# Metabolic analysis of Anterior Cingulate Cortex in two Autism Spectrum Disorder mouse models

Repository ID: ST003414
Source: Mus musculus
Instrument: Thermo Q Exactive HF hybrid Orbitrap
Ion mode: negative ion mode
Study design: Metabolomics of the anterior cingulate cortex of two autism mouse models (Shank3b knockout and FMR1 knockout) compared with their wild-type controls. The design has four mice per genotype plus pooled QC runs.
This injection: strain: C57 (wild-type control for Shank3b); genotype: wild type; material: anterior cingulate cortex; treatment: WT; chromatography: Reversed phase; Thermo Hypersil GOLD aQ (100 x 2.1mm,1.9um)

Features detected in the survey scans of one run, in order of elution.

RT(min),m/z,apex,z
12.78,310.2397,1.1e5,-
12.78,1231.7844,1.1e5,-
12.78,1232.3849,1.0e5,-
12.78,348.9008,8.7e5,1
12.78,329.2345,2.0e5,-
12.78,344.8805,1.9e5,-
12.78,315.2550,1.8e5,-
12.78,323.2050,1.5e5,-
12.78,301.2393,1.2e5,-
12.78,354.8916,1.1e5,-
12.79,115.8994,3.1e5,-
12.79,116.9070,1.6e5,-
12.79,379.1227,1.2e5,-
12.79,215.1659,6.1e5,1
12.79,261.1866,4.5e5,1
12.81,115.9163,1.9e5,-
12.81,299.7770,1.7e5,-
12.81,303.1974,1.7e5,-
12.81,439.3191,2.0e5,1
12.81,299.2237,1.6e5,-
12.81,249.1866,1.5e5,-
12.81,258.8653,1.5e5,-
12.81,259.0496,1.3e5,-
12.81,318.0689,1.1e5,-
12.82,199.8515,4.3e5,-
12.82,379.2975,1.1e5,-
12.83,353.1801,4.9e5,1
12.83,267.1972,3.3e5,1
12.83,160.9392,2.9e5,-
12.83,318.7782,1.5e5,-
12.83,556.2692,1.2e5,-
12.84,227.1660,3.2e5,-
12.84,202.9496,1.6e5,-
12.85,375.2186,2.1e5,-
12.85,160.9726,1.1e5,-
12.85,239.1659,1.0e5,-
12.86,359.2237,5.6e5,1
12.86,115.9437,3.5e5,-
12.86,116.9518,1.8e5,-
12.86,312.2272,1.6e5,-
12.87,357.2462,1.6e5,-
12.87,115.9167,1.6e5,-
12.88,144.0334,2.0e5,-
12.88,383.2210,1.2e5,-
12.88,311.2237,8.4e5,-
12.88,183.1395,1.6e5,-
12.88,160.9000,1.1e5,-
12.89,417.2295,7.8e5,1
12.89,115.9232,3.5e5,-
12.89,116.9311,2.0e5,-
12.90,327.1645,1.2e5,-
12.90,321.0582,2.1e5,-
12.90,309.0380,1.5e5,-
12.90,290.0310,1.0e5,-
12.91,115.9165,1.5e5,-
12.92,115.8978,3.3e5,-
12.92,244.1382,2.0e5,-
12.92,116.9055,1.8e5,-
12.92,439.3191,1.6e5,-
12.93,243.1971,2.8e5,-
12.93,157.9451,1.1e5,-
12.93,361.2395,1.1e5,-
12.94,283.1923,1.1e6,1
12.94,115.9171,1.3e5,-
12.94,285.2079,5.7e5,1
12.94,283.2115,4.3e5,-
12.94,299.0271,1.2e5,-
12.95,144.9238,1.2e5,-
12.96,229.1815,5.4e5,1
12.96,301.2393,1.0e5,-
12.96,373.2029,1.3e5,-
12.96,323.2238,1.2e5,-
12.97,115.9240,3.6e5,-
12.98,315.1974,2.5e5,1
12.98,115.9163,1.8e5,-
12.98,307.1594,1.2e5,-
12.98,241.1816,7.5e5,1
12.98,281.2129,2.3e5,-
12.98,281.1435,1.9e5,-
12.98,287.2235,4.9e5,1
12.98,329.2344,1.4e5,-
12.99,115.9440,3.2e5,-
13.00,115.9172,1.2e5,-
13.00,215.8600,1.0e5,-
13.01,231.1396,1.3e5,-
13.01,115.8985,3.2e5,-
13.01,350.0528,1.6e5,-
13.02,313.1819,2.9e5,1
13.02,160.9392,2.6e5,-
13.02,255.1972,2.1e5,-
13.04,355.1957,3.2e5,-
13.05,314.7855,2.2e5,-
13.05,295.2286,2.9e5,1
13.05,274.8770,2.8e5,-
13.07,337.2394,2.1e5,-
13.07,115.9162,1.6e5,-
13.07,622.9949,1.4e5,1
13.07,219.1761,1.4e5,-
13.07,249.1500,1.2e5,-
13.08,316.7798,1.2e6,1
